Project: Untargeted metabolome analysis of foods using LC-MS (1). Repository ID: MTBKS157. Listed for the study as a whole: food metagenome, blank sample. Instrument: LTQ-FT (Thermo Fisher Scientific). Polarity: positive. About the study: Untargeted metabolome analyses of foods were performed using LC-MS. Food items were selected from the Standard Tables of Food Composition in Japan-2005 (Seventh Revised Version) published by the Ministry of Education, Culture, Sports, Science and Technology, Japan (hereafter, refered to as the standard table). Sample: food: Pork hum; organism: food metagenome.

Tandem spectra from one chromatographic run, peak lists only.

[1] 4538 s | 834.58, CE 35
strong (>30%): 676.38 716.66 798.54 816.45
medium (5-30%): 531.61 716.04 728.49 773.79 780.75 815.56
weak (<5%): 304.28 475.21

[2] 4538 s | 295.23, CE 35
strong (>30%): 277.22
medium (5-30%): 259.13
weak (<5%): 151.10 157.00 170.82 193.16 211.10 219.27 225.16

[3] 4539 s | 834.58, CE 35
strong (>30%): 676.40 716.45 717.58 798.53 799.66 816.51 817.60
medium (5-30%): 677.41 780.67 781.46
weak (<5%): 525.51 528.28 535.73 552.36 679.12 685.90 747.68 755.64 771.69 804.72

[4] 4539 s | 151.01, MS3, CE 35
strong (>30%): 147.00

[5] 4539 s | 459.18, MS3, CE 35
strong (>30%): 415.41 416.32
medium (5-30%): 172.88 177.16 243.24 261.10 262.22 305.42 441.31
weak (<5%): 129.08 131.07 149.97 154.97 163.14 175.91 177.97 182.41 244.33 251.21 293.13 322.12 333.26 336.46 360.42 430.25

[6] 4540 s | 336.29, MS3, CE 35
strong (>30%): 109.36 119.59 145.69 161.15 203.14 235.04 262.30 280.56
medium (5-30%): 103.13 116.96 123.93 134.00 135.05 146.98 176.27 182.95 188.17 219.12 242.28 244.15 278.32 318.35

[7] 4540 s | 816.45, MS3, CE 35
strong (>30%): 534.44 798.77
medium (5-30%): 552.22

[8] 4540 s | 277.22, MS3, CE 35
strong (>30%): 163.11 207.24 241.29 259.16
medium (5-30%): 117.07 119.19 121.16 133.04 134.93 148.88 161.21 177.02 181.07 187.26 189.18 193.00 195.29 199.20 221.41 235.21
weak (<5%): 81.13 95.21 141.28 175.20 179.32 200.96 232.90

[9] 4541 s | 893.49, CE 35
strong (>30%): 354.39 573.63 705.46 708.49 857.57
medium (5-30%): 807.80

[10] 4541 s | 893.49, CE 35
strong (>30%): 778.69 814.92 876.51
medium (5-30%): 858.57

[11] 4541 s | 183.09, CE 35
strong (>30%): 146.92 165.00
medium (5-30%): 128.89

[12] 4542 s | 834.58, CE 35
strong (>30%): 676.58 716.53 798.68 816.47
medium (5-30%): 693.32 780.55
weak (<5%): 284.23 376.23 457.76 630.08 681.56 688.74 775.54 814.91

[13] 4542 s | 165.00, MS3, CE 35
strong (>30%): 146.94
medium (5-30%): 128.96
weak (<5%): 68.69 80.96 98.88 110.98

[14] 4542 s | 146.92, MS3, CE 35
strong (>30%): 68.85 128.88
medium (5-30%): 103.12 110.97

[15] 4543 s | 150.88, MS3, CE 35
strong (>30%): 94.00

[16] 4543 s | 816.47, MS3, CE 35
strong (>30%): 224.83 242.03 798.72
medium (5-30%): 797.60

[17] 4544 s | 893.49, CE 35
strong (>30%): 364.94 541.24 598.34 620.33 825.95 874.45 875.21
medium (5-30%): 285.97 333.33 393.22 467.30 550.54 795.14 858.24

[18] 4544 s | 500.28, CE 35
strong (>30%): 359.40 482.28
weak (<5%): 165.66 267.26 275.22 285.16 328.39 345.45 439.33 480.69 483.13

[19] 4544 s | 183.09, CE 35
strong (>30%): 146.85 164.93
medium (5-30%): 129.00
weak (<5%): 110.89

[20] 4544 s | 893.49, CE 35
strong (>30%): 329.76 640.08 736.14 778.57 781.69 796.63
medium (5-30%): 680.89 814.88 832.86 876.59

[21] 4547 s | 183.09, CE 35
strong (>30%): 146.83 164.99
medium (5-30%): 128.99
weak (<5%): 110.99

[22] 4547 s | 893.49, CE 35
strong (>30%): 527.42 581.62 583.69 605.32
medium (5-30%): 653.73 795.55

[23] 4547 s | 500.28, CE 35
strong (>30%): 359.35 482.32
medium (5-30%): 267.30 285.17
weak (<5%): 143.07 187.40 200.81 211.38 215.89 257.40 328.45 337.09 377.00 402.45 438.80 456.19 457.07 491.42

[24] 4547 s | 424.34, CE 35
strong (>30%): 245.36 263.25 283.28 406.48
medium (5-30%): 132.92 147.05 151.19 152.97 157.12 161.16 165.02 175.05 179.11 181.08 189.09 203.08 241.25 255.23 281.01 305.16 309.43 323.18 363.48 369.06 369.68 375.55 396.05 415.47

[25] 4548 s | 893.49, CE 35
strong (>30%): 703.86 747.62 796.58 838.14 876.49
medium (5-30%): 421.58 485.97 590.90 768.16 877.62

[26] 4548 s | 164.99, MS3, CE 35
strong (>30%): 146.91
medium (5-30%): 128.86
weak (<5%): 111.02

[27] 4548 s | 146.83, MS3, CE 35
strong (>30%): 68.80 128.95
medium (5-30%): 84.93 134.51
weak (<5%): 111.18

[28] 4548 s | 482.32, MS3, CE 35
strong (>30%): 201.13 267.31 285.26 328.39 344.33 439.21 465.28
medium (5-30%): 155.15 157.06 183.09 185.27 187.06 197.28 202.97 223.48 239.50 243.23 265.97 304.68 357.05 360.23 372.07 464.60

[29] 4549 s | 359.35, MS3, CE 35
strong (>30%): 122.83 145.02 185.02 201.41 267.21
medium (5-30%): 116.94 159.21 170.97 182.99 215.13 219.22

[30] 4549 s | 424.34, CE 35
strong (>30%): 146.96 161.13 167.20 175.23 179.14 180.76 189.06 203.25 221.22 224.95 245.16 253.18 263.28 279.12 375.43 406.30
medium (5-30%): 128.70 153.16 164.91 183.14 204.99 207.25 255.26 283.57 323.48 365.53 369.62 407.42

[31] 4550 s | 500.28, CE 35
strong (>30%): 359.30 482.20
medium (5-30%): 438.16 439.44 457.26 483.33 491.49
weak (<5%): 168.88 173.19 187.30 197.21 262.99 267.11 285.65 300.37 328.15 373.12 387.42 411.39 419.17 448.65

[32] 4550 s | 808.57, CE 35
strong (>30%): 650.47 651.41 690.37 772.70 773.65 790.56 791.61
medium (5-30%): 691.29 754.60 755.40
weak (<5%): 463.55 477.70 491.04 691.97 725.61 749.36 756.02

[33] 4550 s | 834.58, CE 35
strong (>30%): 676.42 677.48 716.53 717.45 798.87 799.61 816.62 817.45
medium (5-30%): 552.49 624.33 764.56 780.77
weak (<5%): 815.92 818.42

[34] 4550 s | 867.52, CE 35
strong (>30%): 748.70
medium (5-30%): 390.16 589.34 698.99 726.38 808.71 812.80 831.46 849.84

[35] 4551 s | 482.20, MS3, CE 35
strong (>30%): 166.46 189.04 267.16 285.05
medium (5-30%): 131.44 163.19 328.42 439.65

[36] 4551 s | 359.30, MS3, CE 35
strong (>30%): 104.67 173.17 266.93
medium (5-30%): 143.32 171.24

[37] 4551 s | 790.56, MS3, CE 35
strong (>30%): 772.55
medium (5-30%): 413.02 496.62 674.62 710.44 718.16 782.04

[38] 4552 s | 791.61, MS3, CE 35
strong (>30%): 772.42 773.44
medium (5-30%): 387.88

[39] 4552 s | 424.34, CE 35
strong (>30%): 245.25 263.33
medium (5-30%): 139.24 144.17 146.84 148.96 151.29 153.02 156.95 161.04 163.20 165.21 175.18 177.13 179.29 188.92 193.15 227.09 241.03 267.29 269.15 283.28 309.14 341.39 347.24 365.25 375.48 406.02

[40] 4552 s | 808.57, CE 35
strong (>30%): 650.45 690.52 772.50 790.50
medium (5-30%): 754.67
weak (<5%): 311.27 623.98 651.08 652.03 695.04 747.87 773.10

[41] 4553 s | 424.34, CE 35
strong (>30%): 245.21 246.29 263.25 267.10 309.02 407.27
medium (5-30%): 149.15 152.72 156.99 160.92 164.99 173.26 175.08 179.07 180.12 189.11 190.13 192.92 202.91 237.22 253.00 255.14 264.19 269.13 284.14 296.24 313.37 365.26

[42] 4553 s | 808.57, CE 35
strong (>30%): 650.65 690.43 772.99 790.50 791.50
medium (5-30%): 651.74 691.53 772.06 773.92

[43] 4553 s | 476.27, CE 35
strong (>30%): 335.25 458.27
medium (5-30%): 415.16
weak (<5%): 243.22 427.34 432.95 468.00

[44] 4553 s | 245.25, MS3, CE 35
strong (>30%): 92.97 121.21 147.18 150.55 161.14 175.01
medium (5-30%): 121.89

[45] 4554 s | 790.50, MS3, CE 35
strong (>30%): 514.02 772.43
medium (5-30%): 227.18 312.97 690.17 740.59

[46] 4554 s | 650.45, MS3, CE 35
strong (>30%): 203.07
medium (5-30%): 184.19

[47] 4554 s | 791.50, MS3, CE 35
strong (>30%): 773.56
medium (5-30%): 496.72 651.54 732.73

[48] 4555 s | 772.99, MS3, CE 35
strong (>30%): 312.80

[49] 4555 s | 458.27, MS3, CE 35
strong (>30%): 261.37 415.22
medium (5-30%): 243.36 275.12 279.12 292.96 304.60 306.77 336.37 360.41 372.66
weak (<5%): 203.41 429.48

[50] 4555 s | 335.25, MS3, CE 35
strong (>30%): 104.92 147.05 161.16 162.80 225.16 246.86 305.35
medium (5-30%): 118.91

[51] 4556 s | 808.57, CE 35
strong (>30%): 650.44 690.42 772.62 790.57
medium (5-30%): 754.47
weak (<5%): 264.79 496.43 519.30 651.10
